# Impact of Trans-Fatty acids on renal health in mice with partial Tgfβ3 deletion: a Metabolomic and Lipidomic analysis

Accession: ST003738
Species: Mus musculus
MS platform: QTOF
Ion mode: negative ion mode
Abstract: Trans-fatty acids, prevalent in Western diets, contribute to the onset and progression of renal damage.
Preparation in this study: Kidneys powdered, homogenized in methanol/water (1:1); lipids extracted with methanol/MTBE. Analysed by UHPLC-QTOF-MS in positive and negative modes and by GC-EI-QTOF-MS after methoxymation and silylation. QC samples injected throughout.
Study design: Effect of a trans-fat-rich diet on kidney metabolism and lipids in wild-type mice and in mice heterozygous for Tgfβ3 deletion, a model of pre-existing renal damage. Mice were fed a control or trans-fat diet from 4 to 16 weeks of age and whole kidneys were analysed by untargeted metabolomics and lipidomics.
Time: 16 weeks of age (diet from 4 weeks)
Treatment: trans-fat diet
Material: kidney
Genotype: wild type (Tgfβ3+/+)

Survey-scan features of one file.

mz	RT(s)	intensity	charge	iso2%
313.078	985	2.2e3	-	-
928.528	985	1.9e3	1	-
972.494	985	1.6e3	1	-
875.579	985	1.6e3	-	-
850.562	985	1.1e3	-	-
938.498	985	1.0e3	-	-
796.566	985	1.0e3	-	-
926.572	986	2.6e3	-	-
930.510	986	8.7e2	-	-
978.507	987	2.1e3	1	-
730.572	987	1.9e3	-	-
921.478	987	1.4e3	-	-
996.515	987	9.7e2	-	-
165.939	987	9.5e2	-	-
1040.479	987	8.9e2	-	-
924.591	988	3.5e3	1	-
226.027	988	9.2e2	-	-
992.570	989	1.2e3	1	-
68.996	989	9.4e2	-	-
1002.708	989	9.3e2	-	-
762.545	990	1.8e3	1	-
862.531	991	1.7e3	-	-
731.575	991	1.1e3	-	-
795.551	992	2.1e3	-	-
890.593	992	1.8e3	1	-
746.510	992	9.9e2	-	-
97.932	992	9.0e2	-	-
896.474	993	3.2e3	1	33
761.499	993	1.3e3	-	-
937.476	993	1.1e3	-	-
913.514	993	9.3e2	-	-
858.522	993	9.2e2	-	-
956.514	994	1.1e3	-	-
938.481	994	1.1e3	-	-
870.496	994	1.0e3	-	-
924.937	994	9.9e2	-	-
888.674	994	9.3e2	-	-
895.469	995	3.0e3	-	-
948.496	995	1.8e3	1	-
881.504	995	1.5e3	1	-
225.007	995	1.5e3	-	-
964.463	996	1.5e3	1	-
991.712	996	1.5e3	-	-
848.531	996	1.2e3	-	-
1016.484	996	1.1e3	-	-
954.507	997	2.8e3	1	-
1022.494	997	1.3e3	-	-
932.514	997	1.2e3	1	-
303.233	997	9.4e2	-	-
852.654	998	1.3e3	-	-
1032.452	998	9.9e2	-	-
880.510	999	2.3e3	-	-
842.667	999	1.2e3	-	-
681.960	999	8.9e2	-	-
914.576	1000	1.7e3	-	-
963.460	1000	1.3e3	-	-
850.470	1000	9.9e2	-	-
990.708	1001	2.1e3	-	-
1016.576	1001	1.2e3	1	-
909.602	1003	9.6e2	-	-
1014.572	1003	9.2e2	-	-
913.577	1004	2.4e3	-	-
844.650	1005	3.6e3	1	-
798.645	1005	1.9e3	-	-
729.472	1005	1.2e3	-	-
729.559	1006	1.6e3	-	-
748.398	1006	1.1e3	-	-
128.877	1006	8.9e2	-	-
788.385	1007	1.6e3	1	-
92.024	1007	9.8e2	-	-
221.024	1007	9.2e2	-	-
992.936	1007	8.8e2	-	-
872.681	1008	1.2e3	-	-
90.998	1008	1.1e3	-	-
821.549	1008	9.5e2	-	-
799.650	1008	8.9e2	-	-
798.413	1009	3.0e3	-	-
986.712	1009	1.2e3	-	-
110.983	1009	9.8e2	-	-
1032.719	1010	3.2e3	1	-
753.491	1010	2.2e3	1	-
754.562	1010	1.6e3	-	-
994.561	1010	1.1e3	-	-
117.930	1010	9.8e2	-	-
797.560	1010	8.8e2	-	-
105.014	1011	1.6e3	-	-
159.893	1011	9.2e2	-	-
930.559	1011	8.8e2	-	-
779.489	1012	3.4e3	1	-
800.413	1012	1.4e3	1	-
163.924	1012	1.3e3	-	-
751.491	1012	1.1e3	-	-
1010.551	1012	1.0e3	-	-
932.597	1013	3.0e3	1	-
799.416	1013	1.4e3	-	-
808.441	1014	2.7e3	1	-
876.676	1014	2.3e3	1	-
803.488	1015	2.4e3	1	-
832.442	1015	2.0e3	-	-
822.413	1015	2.0e3	1	59
969.583	1015	1.9e3	-	-
812.384	1015	1.4e3	-	-
790.383	1015	1.1e3	-	-
722.509	1015	9.7e2	-	-
765.518	1016	1.1e3	-	-
1000.582	1016	1.1e3	1	-
68.996	1016	1.0e3	-	-
706.563	1016	9.6e2	-	-
628.544	1016	9.1e2	-	-
688.588	1017	2.4e3	1	-
800.558	1017	2.3e3	1	-
822.577	1017	1.2e3	-	-
962.560	1017	9.3e2	-	-
777.489	1018	1.9e3	1	-
818.463	1018	1.1e3	-	-
833.446	1018	1.0e3	-	-
968.579	1019	3.5e3	-	-
906.601	1019	1.6e3	-	-
737.491	1019	1.6e3	1	-
890.579	1019	1.6e3	-	-
253.919	1019	1.5e3	-	-
754.076	1019	1.4e3	-	-
814.384	1019	9.8e2	-	-
1042.554	1019	9.5e2	-	-
248.965	1020	1.3e3	-	-
975.570	1020	1.0e3	-	-
1009.553	1020	1.0e3	-	-
902.600	1021	1.9e3	-	-
1036.565	1021	1.5e3	1	-
773.584	1021	1.0e3	-	-
681.058	1021	9.1e2	-	-
132.867	1022	9.4e2	-	-
898.632	1023	3.1e3	-	-
977.132	1023	2.4e3	1	-
965.617	1023	2.2e3	-	-
968.101	1024	1.4e3	-	-
310.964	1024	1.2e3	-	-
1047.937	1024	8.7e2	-	-
771.572	1025	2.2e3	-	-
772.582	1025	2.0e3	-	-
165.939	1025	1.1e3	-	-
830.094	1025	9.0e2	1	-
680.057	1026	1.7e3	-	-
884.592	1026	1.4e3	-	-
265.972	1026	1.3e3	-	-
903.113	1026	1.3e3	-	-
219.968	1026	1.1e3	-	-
218.985	1026	1.0e3	-	-
970.582	1026	9.5e2	-	-
962.142	1026	9.0e2	-	-
1033.601	1026	8.7e2	-	-
769.622	1027	1.5e3	-	-
966.617	1027	1.3e3	-	-
1037.157	1027	1.2e3	-	-
819.623	1027	1.1e3	-	-
899.633	1027	1.0e3	-	-
176.950	1027	9.3e2	-	-
817.619	1028	3.0e3	-	-
1024.658	1028	1.7e3	1	-
828.094	1028	1.4e3	1	-
459.003	1028	1.3e3	-	-
1198.803	1029	1.1e3	1	-
976.131	1030	2.9e3	-	-
1036.157	1030	1.4e3	-	-
979.130	1030	1.3e3	-	-
755.077	1030	9.9e2	-	-
1054.146	1030	9.1e2	-	-
166.866	1030	8.9e2	-	-
950.601	1031	9.9e2	-	-
270.972	1032	1.6e3	-	-
140.900	1033	8.9e2	-	-
527.447	1034	1.7e3	1	-
1084.711	1034	1.6e3	1	-
741.511	1034	1.2e3	-	-
370.003	1035	1.2e3	-	-
896.642	1035	1.1e3	-	-
727.494	1035	9.9e2	-	-
376.928	1035	9.4e2	-	-
704.558	1036	1.5e3	-	-
884.616	1036	1.3e3	-	-
685.562	1037	1.5e3	-	-
860.681	1037	1.1e3	-	-
784.443	1038	2.7e3	1	-
729.490	1038	2.5e3	1	-
764.384	1038	2.4e3	1	77
97.932	1038	9.1e2	-	-
775.416	1039	1.9e3	-	-
760.434	1039	1.5e3	1	-
770.464	1039	1.2e3	1	-
921.484	1039	1.2e3	-	-
906.520	1039	9.9e2	-	-
917.655	1039	8.8e2	-	-
883.624	1041	2.9e3	-	-
980.523	1041	1.4e3	1	-
117.930	1041	1.0e3	-	-
912.535	1042	2.7e3	-	-
922.488	1042	1.3e3	-	-
328.956	1042	1.2e3	-	-
209.928	1042	9.8e2	-	-
607.039	1042	9.1e2	-	-
